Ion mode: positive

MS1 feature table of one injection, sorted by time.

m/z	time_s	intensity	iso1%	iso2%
561.269	182	4.7e3	73	-
218.974	182	4.5e3	-	-
830.417	182	2.9e4	85	-
566.598	182	2.3e4	86	-
425.202	182	2.1e4	46	-
425.454	182	1.8e4	-	-
608.382	182	1.1e4	22	-
547.947	182	9.0e3	144	-
547.771	182	8.2e3	28	-
849.394	182	5.7e3	97	-
770.891	182	5.7e3	-	-
579.587	182	5.4e3	54	-
407.915	182	4.5e3	71	-
274.137	183	1.1e4	38	-
420.196	183	4.1e3	-	-
566.260	183	4.0e3	-	-
527.759	183	8.8e3	65	-
419.950	183	4.4e3	-	-
524.325	183	4.2e3	-	-
532.917	183	9.4e3	80	-
400.195	183	8.3e3	-	-
643.326	183	4.5e3	101	-
779.893	184	1.1e4	89	-
400.189	184	7.2e3	-	-
399.942	184	6.8e3	37	-
165.044	184	6.7e3	-	-
218.151	184	6.1e3	-	-
643.316	184	4.5e3	100	-
524.942	184	1.1e4	96	-
633.829	184	4.6e3	51	-
786.905	184	4.2e3	74	-
721.349	185	1.6e4	72	-
350.163	185	7.2e3	-	-
524.744	185	5.7e3	-	-
663.310	185	4.5e3	-	-
516.756	185	4.3e3	-	-
493.882	185	8.7e3	90	-
627.975	185	7.8e3	-	-
627.645	185	7.5e3	93	-
370.665	185	7.1e3	-	-
